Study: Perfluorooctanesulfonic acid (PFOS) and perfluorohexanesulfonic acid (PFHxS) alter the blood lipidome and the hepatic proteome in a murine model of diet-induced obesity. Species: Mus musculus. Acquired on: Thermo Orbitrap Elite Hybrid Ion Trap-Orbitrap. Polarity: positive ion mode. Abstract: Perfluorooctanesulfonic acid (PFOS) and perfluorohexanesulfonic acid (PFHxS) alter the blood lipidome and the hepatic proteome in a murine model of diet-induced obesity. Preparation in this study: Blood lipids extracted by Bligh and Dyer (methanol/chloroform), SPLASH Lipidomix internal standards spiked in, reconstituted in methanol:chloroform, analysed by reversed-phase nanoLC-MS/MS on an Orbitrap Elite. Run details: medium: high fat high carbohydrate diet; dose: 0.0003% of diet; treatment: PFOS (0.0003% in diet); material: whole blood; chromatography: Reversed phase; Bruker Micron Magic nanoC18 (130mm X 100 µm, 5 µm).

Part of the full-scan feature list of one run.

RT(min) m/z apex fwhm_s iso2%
4.97 967.248 1.3e3 32 -
4.97 857.184 1.3e3 27 -
4.97 981.278 1.3e3 15 -
4.97 908.258 1.2e3 28 -
4.97 801.162 1.2e3 21 -
4.97 1370.382 1.1e3 27 -
4.97 725.164 1.1e3 28 -
4.97 866.245 1.1e3 16 -
4.97 622.136 1.1e3 24 -
4.97 524.768 1.1e3 67 -
4.97 633.150 1.1e3 24 -
4.97 1054.296 1.1e3 25 89
4.97 637.093 1.0e3 15 -
4.97 659.145 9.6e2 24 -
5.00 521.119 1.5e3 30 -
5.02 853.230 1.4e3 18 -
5.02 595.137 1.4e3 28 -
5.09 1039.269 1.9e4 24 36
5.09 469.081 1.0e3 97 -
5.09 621.637 1.0e3 24 -
5.13 889.232 6.8e3 25 56
5.13 964.252 5.8e3 25 -
5.13 1114.287 5.3e3 24 -
5.13 1261.325 5.3e3 30 -
5.13 1079.261 4.4e3 24 -
5.13 741.195 4.4e3 28 44
5.13 966.249 2.5e3 25 -
5.13 1081.260 1.6e3 15 -
5.13 1003.244 1.6e3 25 -
5.13 584.627 1.1e3 22 -
5.13 492.052 1.0e3 62 -
5.13 1151.281 9.3e2 27 -
5.13 376.259 8.7e2 13 -
5.17 430.888 7.8e3 29 82
5.17 447.100 4.5e3 29 23
5.17 452.870 3.2e3 9 -
5.17 434.882 2.8e3 27 -
5.17 454.867 2.3e3 9 -
5.17 782.188 1.3e3 33 35
5.17 450.873 1.2e3 22 -
5.17 469.329 1.0e3 32 -
5.22 834.220 2.3e4 24 -
5.22 855.206 2.3e4 25 57
5.22 925.270 7.7e3 24 -
5.22 776.232 7.6e3 24 -
5.22 1000.287 6.3e3 24 -
5.22 393.297 5.8e3 93 -
5.22 436.089 5.3e3 25 -
5.22 1149.326 4.7e3 24 -
5.22 778.230 4.0e3 8 19
5.22 547.118 3.4e3 25 -
5.22 414.270 3.3e3 65 -
5.22 1130.316 3.1e3 24 -
5.22 702.213 3.0e3 25 35
5.22 838.216 2.8e3 27 -
5.22 1298.363 2.5e3 24 -
5.22 548.117 2.5e3 25 -
5.22 866.265 2.4e3 13 -
5.22 865.267 2.3e3 18 -
5.22 841.172 2.1e3 27 -
5.22 1225.343 2.0e3 10 -
5.22 628.195 1.9e3 32 50
5.22 781.188 1.6e3 27 -
5.22 907.259 1.6e3 25 -
5.22 908.239 1.5e3 33 53
5.22 930.226 1.5e3 39 40
5.22 980.278 1.5e3 40 -
5.22 761.201 1.4e3 10 -
5.22 1088.322 1.4e3 13 -
5.22 1368.382 1.4e3 29 -
5.22 395.080 1.4e3 110 -
5.22 893.229 1.3e3 18 -
5.22 510.608 9.8e2 24 -
5.22 419.316 9.4e2 32 -
5.27 447.123 3.6e3 40 -
5.27 546.750 9.6e2 87 -
5.29 374.102 1.2e3 58 -
5.29 449.121 8.8e2 112 -
5.32 459.172 1.3e3 53 -
5.32 528.069 1.1e3 102 -
5.35 371.315 2.2e3 51 -
5.35 392.288 1.3e3 86 -
5.38 448.783 1.2e3 63 -
5.44 428.891 3.9e3 20 -
5.44 465.143 1.5e3 100 -
5.47 590.714 1.1e3 47 -
5.47 624.236 1.0e3 109 -
5.47 523.114 9.3e2 49 -
5.47 858.185 9.3e2 19 -
5.47 374.080 9.3e2 74 -
5.52 394.301 1.6e3 53 -
5.65 452.870 1.8e3 22 -
6.18 393.297 4.2e3 30 -
6.18 1188.307 1.1e3 24 -
6.18 966.248 8.7e2 10 -
6.34 430.888 1.0e4 6 -
6.34 432.885 8.1e3 6 45
6.34 428.891 4.8e3 6 -
6.34 452.870 1.9e3 6 -
6.34 450.873 1.2e3 10 -
6.34 456.864 1.1e3 4 -
6.39 799.183 1.6e3 5 -
6.42 858.204 1.1e3 10 -
6.42 966.252 9.7e2 16 -
6.96 1147.327 9.3e2 96 -
7.07 858.205 9.7e2 21 -
7.09 374.102 1.1e3 36 -
7.12 1077.262 1.0e3 14 -
7.14 850.251 1.4e4 19 55
7.14 815.214 9.1e3 24 54
7.14 1072.307 4.7e3 19 74
7.14 834.220 2.8e3 29 58
7.14 855.206 2.4e3 19 -
7.14 856.207 2.4e3 11 -
7.14 889.233 1.6e3 26 -
7.14 1111.289 1.5e3 22 92
7.14 1185.308 1.3e3 14 -
7.14 1187.306 1.3e3 18 -
7.14 924.270 1.2e3 64 -
7.14 998.289 1.2e3 26 89
7.14 1220.346 1.1e3 56 80
7.14 1259.327 1.1e3 8 -
7.14 1146.327 1.0e3 29 -
7.14 891.232 9.5e2 20 -
7.14 1295.366 8.9e2 21 -
7.14 436.090 8.7e2 19 -
7.16 1037.270 4.1e3 14 97
7.16 963.252 1.5e3 14 80
7.16 776.232 1.1e3 23 -
7.29 371.315 1.6e3 19 -
7.29 450.873 9.2e2 8 -
7.31 393.297 3.9e3 19 -
7.48 1037.269 3.4e3 11 -
7.53 1146.326 8.8e2 47 -
7.70 743.193 1.3e3 55 -
7.84 1185.308 1.0e3 44 -
7.86 1037.270 3.9e3 11 -
7.86 817.211 3.6e3 14 -
7.86 1039.268 3.4e3 12 -
7.86 1072.307 2.8e3 28 99
7.86 963.251 1.4e3 21 -
7.86 1260.328 1.1e3 37 -
7.86 1222.345 9.7e2 35 -
7.98 374.102 1.1e3 51 -
8.00 998.289 8.8e2 53 -
8.07 670.174 1.1e3 11 -
8.11 758.222 1.4e3 20 39
8.15 431.891 1.0e3 32 -
8.24 447.123 3.0e3 34 -
8.26 450.873 1.4e3 26 -
8.31 454.867 2.1e3 32 -
8.43 1037.270 2.4e3 12 -
8.43 857.205 8.7e2 14 -
8.46 430.888 7.7e3 33 -
8.46 432.885 6.5e3 28 -
8.46 428.891 4.0e3 33 -
8.46 434.882 3.1e3 20 -
8.46 452.870 2.7e3 28 -
8.48 456.864 1.0e3 17 -
8.71 850.251 8.3e3 10 51
8.71 815.214 4.6e3 10 59
8.71 1038.270 2.6e3 22 58
8.71 1072.307 2.6e3 10 93
8.71 1037.269 2.4e3 10 -
8.71 835.221 1.3e3 9 -
8.71 855.207 1.3e3 25 70
8.71 1111.289 1.1e3 22 -
8.76 356.073 3.9e3 18 -
8.76 374.102 1.3e3 91 -
8.88 889.233 1.1e3 31 -
8.88 844.795 9.5e2 43 -
9.08 1026.755 1.0e3 15 -
9.15 975.757 1.0e3 80 -
9.22 760.822 1.8e3 74 -
9.22 715.781 1.0e3 43 -
9.22 366.109 8.9e2 52 -
9.25 930.777 9.5e2 123 -
9.34 657.822 1.2e3 121 -
9.38 454.867 1.5e3 20 -
9.41 428.891 3.0e3 18 -
9.41 452.870 1.6e3 10 -
9.43 430.888 6.8e3 20 69
9.43 434.882 2.2e3 17 -
9.43 787.780 9.1e2 86 -
9.48 1032.772 9.5e2 81 -
9.51 872.818 1.4e3 68 -
9.53 850.251 4.6e3 11 58
9.53 521.848 1.0e3 85 -
9.58 572.845 1.3e3 91 -
9.60 452.881 3.4e3 205 -
9.60 709.824 2.0e3 82 -
9.60 708.819 1.5e3 20 -
9.60 645.849 1.4e3 89 -
9.60 793.797 1.1e3 93 -
9.60 702.803 9.0e2 113 -
9.62 787.841 2.8e3 93 -
9.62 845.799 1.9e3 83 -
9.62 658.827 1.2e3 86 -
9.62 767.784 1.0e3 57 -
9.62 1189.749 8.9e2 66 -
9.65 566.828 8.7e2 114 -
9.69 1053.774 1.1e3 82 -
9.75 1195.766 9.4e2 69 -
9.80 839.782 1.1e3 80 -
9.85 850.251 5.3e3 21 -
9.85 1073.307 2.0e3 18 -
9.85 974.812 1.6e3 84 -
9.85 1039.270 1.3e3 14 -
9.85 573.850 1.1e3 96 -
9.85 1075.306 9.3e2 17 -
9.87 702.863 1.9e3 84 -
9.87 890.780 1.2e3 75 -
9.90 447.123 3.5e3 17 -
9.90 838.838 2.4e3 90 -
9.90 923.815 1.9e3 87 -
9.90 896.797 1.4e3 80 -
9.90 1104.771 1.0e3 63 -
9.94 431.892 9.9e2 6 -
9.94 1110.788 9.9e2 79 -
9.94 651.806 9.7e2 114 -
9.97 794.802 1.3e3 72 -
9.97 754.805 1.2e3 81 -
9.99 651.866 1.8e3 85 -
9.99 968.796 1.5e3 58 -
9.99 981.774 1.3e3 102 -
9.99 866.801 8.9e2 71 -
10.02 1059.790 1.3e3 86 -
10.02 624.847 1.1e3 110 -
10.02 464.894 9.1e2 26 -
10.04 430.914 2.9e3 162 -
10.04 537.858 1.2e3 107 -
10.08 360.032 8.9e2 22 -
10.10 515.891 1.6e3 79 -
10.10 736.843 1.4e3 108 -
10.15 430.888 1.4e4 7 77
10.15 452.870 6.4e3 7 -
10.15 434.882 5.2e3 7 -
10.15 454.867 5.2e3 7 -
10.15 450.873 3.1e3 9 -
10.15 456.864 1.8e3 7 -
10.15 1008.793 8.7e2 66 -
10.20 730.826 1.1e3 55 -
10.20 618.830 1.1e3 84 -
10.20 600.869 9.5e2 74 -
10.22 781.824 2.0e3 83 -
10.22 832.821 1.7e3 85 -
10.22 917.799 1.3e3 67 -
10.22 703.808 1.2e3 93 -
10.26 696.846 2.3e3 95 -
10.64 428.891 6.1e3 10 -
10.64 452.870 5.4e3 9 -
10.64 454.867 4.5e3 9 -
10.64 450.873 3.0e3 9 -
10.64 456.864 2.4e3 7 -
10.64 469.329 1.4e3 21 -
10.64 358.071 1.3e3 156 -
10.64 436.879 1.1e3 12 -
10.66 393.083 7.4e3 672 -
10.66 580.105 3.3e3 608 -
10.66 375.095 1.3e3 373 -
10.66 363.070 1.1e3 108 -
10.68 527.069 1.6e3 333 -
10.71 507.083 2.1e3 415 -
10.71 469.105 8.8e2 15 -
10.76 850.251 4.2e3 8 -
10.76 817.213 1.3e3 11 -
10.76 362.025 1.3e3 100 -
10.78 374.097 3.2e3 725 -
10.78 432.068 9.0e2 49 -
10.78 654.125 8.8e2 87 -
10.86 544.118 9.4e2 111 -
10.91 580.124 1.1e3 128 -
10.94 505.087 6.9e3 958 -
10.94 449.114 3.1e3 790 -
11.02 430.888 1.8e4 10 80
11.02 452.870 9.2e3 7 -
11.02 428.891 8.1e3 12 -
11.02 454.867 6.6e3 7 -
11.02 434.882 6.0e3 10 -
11.02 450.873 4.4e3 7 -
11.02 456.865 3.2e3 7 -
11.02 418.995 1.5e3 110 -
11.11 565.071 1.3e3 341 -
11.16 615.139 3.4e3 443 -
11.38 492.052 9.1e2 137 -
11.55 689.158 1.6e3 51 -
11.55 743.193 1.1e3 37 -
11.55 464.150 1.0e3 25 -
11.55 521.118 9.5e2 101 -
11.57 815.214 3.4e3 10 43
11.64 431.092 2.3e3 433 -
11.69 616.139 1.6e3 285 -
11.76 581.102 2.3e3 544 -
11.79 356.073 5.1e3 67 -
11.79 394.082 2.0e3 173 -
11.82 476.199 1.1e3 103 -
11.87 374.080 1.2e3 72 -
11.89 815.214 2.8e3 6 -
11.89 817.212 1.0e3 4 -
11.92 840.366 1.0e3 14 -
11.94 506.086 2.5e3 447 -
11.94 373.104 2.5e3 194 -
11.94 433.082 1.9e3 471 -
11.94 582.103 1.1e3 57 -
11.96 395.080 1.4e3 182 -
11.96 522.113 1.4e3 209 -
11.96 447.346 9.1e2 43 -
11.99 617.137 1.2e3 140 -
11.99 475.003 1.1e3 129 -
12.09 448.116 7.3e3 1244 -
12.14 653.142 1.1e3 15 -
12.62 369.122 1.2e3 185 -
12.70 481.154 9.4e2 166 -
12.72 363.070 9.7e2 34 -
12.74 443.141 1.3e3 154 -
12.74 557.095 9.7e2 148 -
12.77 459.172 1.1e3 114 -
12.84 356.073 4.5e3 52 -
12.94 350.987 1.4e3 161 -
12.94 415.273 8.7e2 13 -
13.08 597.132 8.8e2 23 -
13.11 432.885 9.5e3 12 -
13.11 452.870 4.9e3 7 -
13.11 428.891 4.9e3 22 -
13.11 454.867 4.3e3 7 -
13.11 434.882 3.9e3 22 -
13.11 450.873 2.6e3 13 -
13.11 369.129 1.3e3 29 -
13.22 433.889 1.0e3 20 -
13.22 816.215 9.0e2 11 -
13.29 430.888 1.4e4 7 -
13.29 432.885 1.0e4 7 -
13.29 452.870 6.3e3 7 -
13.29 428.891 6.2e3 7 -
13.29 454.867 4.8e3 7 -
13.29 434.882 4.6e3 7 -
13.29 450.873 3.2e3 7 -
13.29 456.864 2.1e3 9 -
13.29 436.879 1.1e3 9 -
13.51 464.150 9.7e2 39 -
13.63 407.096 3.0e3 30 -
13.63 357.049 2.0e3 530 -
13.68 550.217 1.6e3 418 -
13.70 582.103 9.0e2 101 -
13.75 464.143 8.1e3 441 -
13.82 533.191 1.3e3 162 -
13.82 442.301 9.6e2 27 -
13.93 466.140 9.0e2 46 -
13.98 418.033 1.1e3 257 -
14.14 434.882 3.6e3 6 -
14.14 452.870 3.4e3 11 -
14.14 450.873 2.0e3 6 -
14.14 456.864 1.3e3 31 -
14.14 431.892 1.0e3 12 -
14.50 465.143 2.0e3 434 -
14.54 469.105 1.2e3 15 -
14.57 428.891 3.8e3 29 -
14.57 596.132 1.8e3 440 -
14.57 624.236 1.7e3 431 -
14.59 432.885 6.0e3 29 44
14.59 452.870 3.0e3 23 -
14.59 454.867 2.2e3 29 -
14.62 601.087 1.6e3 442 -
14.64 395.062 1.1e3 42 -
14.71 356.073 4.6e3 102 -
14.71 471.096 9.2e2 74 -
14.76 374.102 9.4e2 78 -
14.79 393.297 9.7e3 65 -
14.79 579.106 7.1e3 957 -
14.79 555.173 1.0e3 111 -
14.83 371.315 2.5e3 66 -
14.91 413.155 9.1e2 26 -
15.03 452.870 3.2e3 6 -
15.03 454.867 2.2e3 8 -
15.03 450.873 1.5e3 9 -
15.03 431.892 1.0e3 6 -
15.42 394.082 1.2e3 46 -
15.48 451.122 3.8e3 24 -
15.48 350.187 1.1e3 31 -
15.53 414.270 4.3e3 303 -
15.59 358.070 9.0e2 122 -
15.65 463.146 1.0e4 448 -
15.82 903.289 8.9e2 9 -
15.94 469.105 9.0e2 43 -
15.99 454.867 2.5e3 66 -
16.02 360.032 9.3e2 10 -
16.38 469.105 1.1e3 17 -
16.41 483.076 1.1e3 366 -
16.41 456.864 9.7e2 55 -
16.43 449.121 1.4e3 39 -
16.51 407.096 1.3e3 15 -
16.54 365.178 1.6e3 15 -
16.65 613.180 4.2e3 434 -
16.69 392.288 1.5e3 35 -
16.69 425.215 1.1e3 112 -
16.71 539.161 4.7e3 432 -
16.71 442.301 9.3e2 12 -
16.71 535.143 8.7e2 23 -
16.76 371.315 2.7e3 43 -
16.76 507.101 1.4e3 267 -
